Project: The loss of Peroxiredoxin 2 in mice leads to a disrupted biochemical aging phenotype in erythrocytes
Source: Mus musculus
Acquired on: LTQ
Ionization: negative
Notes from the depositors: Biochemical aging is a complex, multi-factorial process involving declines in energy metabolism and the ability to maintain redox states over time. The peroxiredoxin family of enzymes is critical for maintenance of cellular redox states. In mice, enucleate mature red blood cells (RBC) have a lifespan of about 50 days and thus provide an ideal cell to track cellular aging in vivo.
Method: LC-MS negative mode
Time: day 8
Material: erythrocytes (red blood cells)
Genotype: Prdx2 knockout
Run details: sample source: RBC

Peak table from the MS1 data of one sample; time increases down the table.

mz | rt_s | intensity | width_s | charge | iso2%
444.8 | 233 | 1.5e3 | 7 | - | -
431.7 | 233 | 1.4e3 | 7 | - | -
439.8 | 233 | 1.8e3 | 4 | - | -
432.7 | 233 | 1.4e3 | 6 | - | -
308.3 | 233 | 1.3e3 | 8 | - | -
352.4 | 234 | 1.6e3 | 3 | - | -
494.7 | 234 | 1.4e3 | 6 | - | -
330.5 | 234 | 2.8e3 | 7 | - | -
627.1 | 234 | 1.4e3 | 1 | - | -
447.2 | 234 | 1.7e3 | 2 | - | -
416.8 | 234 | 1.5e3 | 10 | - | -
430.9 | 234 | 1.5e3 | 4 | - | -
438.7 | 234 | 1.4e3 | 7 | - | -
265.0 | 235 | 2.7e3 | 2 | - | -
309.2 | 235 | 2.0e3 | 17 | - | -
338.3 | 235 | 1.9e3 | 2 | - | -
501.2 | 235 | 1.4e3 | 3 | - | -
477.9 | 235 | 2.1e3 | 7 | - | -
424.9 | 235 | 1.4e3 | 2 | - | -
496.1 | 235 | 1.4e3 | 5 | - | -
457.2 | 235 | 1.3e3 | 3 | - | -
562.3 | 236 | 1.9e3 | 4 | - | -
310.4 | 236 | 1.5e3 | 7 | - | -
535.8 | 236 | 1.3e3 | 7 | - | -
488.9 | 236 | 1.3e3 | 1 | - | -
464.3 | 236 | 1.3e3 | 5 | - | -
540.5 | 236 | 1.9e3 | 5 | - | -
392.2 | 236 | 1.5e3 | 7 | - | -
260.2 | 236 | 1.5e3 | 4 | - | -
304.2 | 236 | 1.4e3 | 3 | - | -
524.1 | 237 | 2.4e3 | 4 | - | -
540.2 | 237 | 2.0e3 | 7 | - | -
350.6 | 237 | 1.9e3 | 6 | - | -
276.5 | 237 | 1.7e3 | 5 | - | -
395.7 | 237 | 1.4e3 | 5 | - | -
500.8 | 237 | 1.4e3 | 2 | - | -
520.6 | 237 | 1.3e3 | 2 | - | -
402.9 | 237 | 1.3e3 | 5 | - | -
202.2 | 237 | 4.5e3 | 3 | - | -
345.1 | 237 | 2.9e3 | 3 | - | -
472.6 | 237 | 2.0e3 | 4 | 1 | -
324.2 | 237 | 1.5e3 | 3 | - | -
343.2 | 237 | 1.3e3 | 5 | - | -
386.8 | 238 | 1.6e3 | 5 | - | -
374.3 | 238 | 1.4e3 | 2 | - | -
349.6 | 238 | 1.4e3 | 4 | - | -
298.2 | 238 | 6.8e3 | 2 | - | -
273.0 | 238 | 2.0e3 | 8 | - | -
303.2 | 238 | 1.9e3 | 8 | - | -
501.9 | 238 | 1.6e3 | 6 | - | -
518.4 | 238 | 1.5e3 | 7 | - | -
574.6 | 238 | 1.4e3 | 5 | - | -
431.6 | 238 | 1.3e3 | 5 | - | -
418.6 | 239 | 2.5e3 | 2 | - | -
523.6 | 239 | 1.6e3 | 3 | - | -
288.6 | 239 | 1.5e3 | 3 | - | -
343.9 | 239 | 1.3e3 | 5 | - | -
480.4 | 239 | 1.3e3 | 15 | - | -
330.9 | 239 | 3.4e3 | 5 | - | -
341.2 | 239 | 2.5e3 | 4 | - | -
414.7 | 239 | 2.2e3 | 3 | - | -
396.6 | 239 | 1.9e3 | 6 | - | -
370.3 | 239 | 1.9e3 | 3 | - | -
449.0 | 239 | 1.5e3 | 3 | - | -
436.5 | 239 | 1.5e3 | 4 | - | -
435.4 | 239 | 1.4e3 | 4 | - | -
329.0 | 239 | 3.7e3 | 14 | - | -
327.1 | 239 | 1.9e3 | 9 | - | -
584.1 | 239 | 1.4e3 | 4 | - | -
440.4 | 240 | 4.1e3 | 7 | 1 | -
272.5 | 240 | 2.4e3 | 8 | - | -
461.3 | 240 | 1.5e3 | 6 | - | -
506.9 | 240 | 1.3e3 | 3 | - | -
738.1 | 240 | 1.3e3 | 2 | - | -
527.5 | 240 | 1.3e3 | 2 | - | -
177.1 | 240 | 6.7e3 | 4 | - | -
434.3 | 240 | 2.4e3 | 10 | - | -
417.0 | 240 | 2.3e3 | 6 | - | -
378.6 | 240 | 2.0e3 | 4 | - | -
456.3 | 240 | 2.0e3 | 10 | - | -
524.0 | 240 | 1.9e3 | 2 | - | -
481.6 | 240 | 1.5e3 | 3 | - | -
373.7 | 240 | 1.5e3 | 9 | - | -
377.2 | 240 | 1.3e3 | 3 | - | -
259.1 | 241 | 4.9e3 | 3 | - | -
342.3 | 241 | 1.8e3 | 4 | - | -
428.8 | 241 | 1.6e3 | 3 | - | -
485.8 | 241 | 1.6e3 | 5 | 1 | -
514.7 | 241 | 1.4e3 | 5 | - | -
340.6 | 241 | 1.4e3 | 7 | - | -
313.3 | 241 | 6.7e3 | 2 | - | -
252.2 | 241 | 2.4e3 | 10 | - | -
474.6 | 241 | 2.0e3 | 5 | - | -
430.5 | 241 | 1.9e3 | 4 | - | -
293.2 | 241 | 1.8e3 | 5 | - | -
193.0 | 242 | 3.7e3 | 3 | - | -
333.7 | 242 | 3.4e3 | 16 | - | -
314.2 | 242 | 3.3e3 | 3 | - | -
142.3 | 242 | 2.7e3 | 7 | - | -
216.2 | 242 | 2.7e3 | 3 | - | -
